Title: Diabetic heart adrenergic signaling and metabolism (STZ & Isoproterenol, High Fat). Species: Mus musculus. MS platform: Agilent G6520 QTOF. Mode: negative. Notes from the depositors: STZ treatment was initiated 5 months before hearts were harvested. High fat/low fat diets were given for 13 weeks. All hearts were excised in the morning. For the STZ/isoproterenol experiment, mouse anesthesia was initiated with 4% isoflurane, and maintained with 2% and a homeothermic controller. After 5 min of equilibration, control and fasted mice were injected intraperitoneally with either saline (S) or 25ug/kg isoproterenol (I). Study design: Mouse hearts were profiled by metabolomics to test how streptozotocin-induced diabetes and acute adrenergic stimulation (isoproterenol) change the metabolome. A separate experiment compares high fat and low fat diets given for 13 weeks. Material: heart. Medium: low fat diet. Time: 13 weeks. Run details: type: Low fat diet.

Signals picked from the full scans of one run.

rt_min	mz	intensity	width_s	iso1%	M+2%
5.04	220.134	1.5e3	17	-	-
5.04	189.013	8.1e2	7	-	-
5.06	436.146	2.7e3	51	24	-
5.06	125.010	1.9e3	41	-	-
5.06	221.056	1.2e3	21	-	-
5.06	1112.948	1.1e3	337	-	-
5.07	311.207	2.4e3	29	28	-
5.07	994.550	1.4e3	55	94	56
5.09	898.458	2.7e3	54	50	71
5.12	747.474	1.4e3	8	-	-
5.12	113.046	9.1e2	44	-	-
5.12	822.537	8.6e2	27	-	-
5.14	318.049	8.2e2	12	-	-
5.16	282.070	4.3e3	37	-	-
5.16	353.326	2.8e3	37	-	-
5.16	212.055	1.8e3	65	-	-
5.16	241.197	1.0e3	7	-	-
5.16	1159.952	9.4e2	32	-	-
5.16	150.031	8.9e2	21	-	-
5.17	473.161	2.5e3	56	-	-
5.17	269.205	1.6e3	4	-	-
5.17	1088.634	1.4e3	47	-	-
5.17	739.510	9.7e2	28	-	-
5.17	834.497	9.6e2	62	-	-
5.21	793.521	1.0e3	20	-	-
5.21	442.122	9.1e2	8	-	-
5.22	961.604	4.3e3	59	65	-
5.22	770.478	1.6e3	29	-	-
5.22	354.329	9.3e2	38	-	-
5.22	711.913	8.6e2	98	-	-
5.24	761.532	1.8e3	21	52	45
5.24	737.507	1.6e3	82	52	-
5.24	183.127	1.1e3	21	-	-
5.24	846.582	9.3e2	64	56	-
5.24	301.075	9.0e2	29	-	-
5.26	214.138	8.3e2	14	-	-
5.27	97.021	1.7e3	68	-	-
5.27	269.119	1.3e3	6	-	-
5.29	832.598	1.9e3	43	62	27
5.29	180.049	9.3e2	27	-	-
5.31	170.001	1.0e3	20	-	-
5.32	959.940	1.4e3	156	-	-
5.32	810.482	1.1e3	99	-	-
5.34	1051.027	1.8e3	71	27	-
5.34	762.542	1.0e3	8	-	-
5.36	365.213	1.1e3	18	-	-
5.37	719.448	2.9e3	54	50	18
5.37	573.153	1.0e3	7	-	-
5.37	442.115	9.3e2	39	-	-
5.37	255.362	8.3e2	26	-	-
5.39	241.197	1.1e3	12	-	-
5.39	478.065	1.1e3	7	-	-
5.39	465.130	9.7e2	12	-	-
5.39	311.281	8.6e2	12	-	-
5.41	436.079	1.6e3	5	-	-
5.41	185.108	1.2e3	43	-	-
5.41	177.033	8.8e2	10	-	-
5.42	145.993	2.3e3	27	-	-
5.42	501.225	1.1e3	14	-	-
5.42	211.990	1.0e3	12	-	-
5.44	304.039	1.6e3	10	-	-
5.44	899.472	8.7e2	9	-	-
5.46	257.223	1.4e3	14	-	-
5.46	203.987	8.2e2	10	-	-
5.47	1130.555	1.2e3	40	58	-
5.47	963.611	1.2e3	47	-	-
5.47	657.555	1.0e3	44	-	-
5.49	380.075	1.3e3	49	-	-
5.52	304.036	1.6e3	5	-	-
5.54	315.238	2.2e3	27	27	-
5.54	761.504	2.0e3	17	-	-
5.54	501.221	1.2e3	21	35	-
5.55	237.172	1.5e3	34	-	-
5.55	341.074	1.4e3	16	-	-
5.55	573.145	1.1e3	13	-	-
5.55	268.209	8.1e2	9	-	-
5.59	772.491	3.2e3	51	-	-
5.59	159.117	8.1e2	17	-	-
5.60	173.108	2.3e3	18	-	-
5.60	436.080	1.6e3	16	-	-
5.60	478.064	1.1e3	31	-	-
5.62	543.117	1.5e3	28	35	-
5.62	170.001	8.1e2	7	-	-
5.64	627.473	2.8e3	37	-	-
5.64	1074.604	2.0e3	40	-	-
5.64	168.008	1.2e3	28	-	-
5.65	535.132	3.1e3	31	30	-
5.65	169.113	3.1e3	32	16	-
5.67	108.013	2.7e3	39	-	-
5.67	892.550	2.7e3	82	-	-
5.67	167.097	1.4e3	21	-	-
5.67	349.108	1.3e3	16	-	-
5.67	130.155	8.9e2	11	-	-
5.69	421.108	2.0e3	32	24	-
5.69	313.223	1.6e3	24	-	-
5.69	913.596	1.4e3	50	-	-
5.69	744.516	8.6e2	56	-	-
5.69	573.127	8.5e2	9	-	-
5.70	327.014	3.1e3	44	-	-
5.70	773.502	2.9e3	54	-	-
5.70	804.520	2.8e3	85	-	-
5.70	1108.576	1.3e3	29	-	-
5.70	177.031	1.1e3	34	-	-
5.72	466.134	1.9e3	30	-	-
5.72	609.165	1.5e3	41	-	-
5.72	628.478	1.3e3	35	-	-
5.72	718.212	1.2e3	28	-	-
5.72	762.522	1.0e3	18	-	-
5.75	912.593	2.9e3	53	-	-
5.75	292.155	2.6e3	33	-	-
5.75	393.355	1.3e3	37	-	-
5.75	938.956	8.0e2	69	-	-
5.77	760.463	4.2e3	66	-	-
5.77	581.207	1.4e3	30	-	-
5.77	340.990	1.3e3	43	-	-
5.77	208.059	8.1e2	26	-	-
5.79	891.561	3.0e3	67	-	-
5.79	557.113	2.4e3	33	-	-
5.79	919.592	1.3e3	48	-	-
5.80	486.117	3.6e3	34	-	-
5.80	836.513	3.4e3	72	-	-
5.80	857.331	1.1e3	21	38	-
5.80	1159.952	9.7e2	56	-	-
5.80	306.042	9.4e2	13	-	-
5.82	391.269	9.4e2	77	-	-
5.82	739.510	8.9e2	64	-	-
5.84	488.116	1.6e3	38	-	-
5.84	203.984	1.2e3	23	-	-
5.85	647.216	1.7e3	29	31	41
5.85	222.078	1.5e3	11	-	-
5.85	180.049	1.3e3	34	-	-
5.87	464.135	4.0e3	28	-	-
5.87	1048.598	2.1e3	30	63	-
5.87	761.467	2.0e3	24	-	-
5.87	751.429	1.5e3	60	53	-
5.87	696.232	9.3e2	28	-	-
5.87	991.918	8.4e2	191	-	-
5.89	761.544	2.0e3	24	-	-
5.89	465.141	2.0e3	38	-	-
5.89	837.516	1.8e3	72	-	-
5.89	906.551	9.8e2	25	-	-
5.89	842.934	8.8e2	33	-	-
5.90	429.162	2.9e3	35	-	-
5.90	289.042	2.4e3	29	-	-
5.90	488.227	2.1e3	45	-	-
5.90	751.509	1.3e3	35	-	-
5.90	629.482	8.3e2	20	-	-
5.92	851.533	1.5e3	21	-	-
5.92	487.121	1.0e3	30	-	-
5.92	490.228	8.7e2	21	-	-
5.94	271.088	1.4e3	41	-	-
5.94	407.140	1.0e3	17	-	-
5.94	781.526	9.3e2	21	-	-
5.95	805.522	1.5e3	76	-	-
5.95	894.548	8.7e2	34	-	-
5.95	616.447	8.2e2	53	-	-
5.97	442.112	8.6e2	19	-	-
5.99	625.236	1.8e3	30	-	-
5.99	429.354	1.7e3	34	-	-
5.99	658.549	1.1e3	157	-	-
5.99	311.210	8.2e2	23	-	-
6.00	161.035	1.6e3	82	-	-
6.00	341.083	1.1e3	14	-	-
6.02	239.064	2.1e3	72	-	-
6.02	751.480	1.5e3	7	-	-
6.02	777.518	1.3e3	12	-	-
6.05	893.562	2.0e3	25	-	-
6.05	359.101	1.0e3	66	-	-
6.05	380.072	1.0e3	27	-	-
6.07	215.021	2.4e3	37	-	-
6.07	882.518	1.4e3	7	-	-
6.07	222.088	1.1e3	17	-	-
6.09	165.081	2.1e3	22	-	-
6.09	762.522	9.6e2	8	-	-
6.09	57.030	9.2e2	42	-	-
6.10	620.573	1.4e3	210	-	-
6.10	466.137	9.8e2	15	-	-
6.12	155.098	3.5e3	22	12	-
6.12	277.202	1.3e3	32	-	-
6.12	781.519	1.2e3	11	-	-
6.12	711.914	9.2e2	117	-	-
6.14	221.062	1.6e3	8	-	-
6.14	262.116	1.0e3	34	-	-
6.14	58.002	8.7e2	10	-	-
6.14	201.024	8.0e2	16	-	-
6.15	407.141	9.4e2	8	-	-
6.15	217.021	8.1e2	7	-	-
6.17	249.132	2.0e3	45	-	-
6.17	311.214	8.3e2	15	-	-
6.17	217.017	8.3e2	22	-	-
6.19	254.063	1.3e3	32	-	-
6.19	110.970	1.2e3	14	-	-
6.19	894.557	1.1e3	45	-	-
6.19	349.109	8.6e2	14	-	-
6.20	101.017	1.8e3	45	-	-
6.20	368.344	1.5e3	52	-	-
6.20	876.508	1.1e3	4	-	-
6.20	813.512	9.0e2	21	-	-
6.22	538.169	2.0e3	57	-	-
6.22	761.524	1.8e3	16	-	-
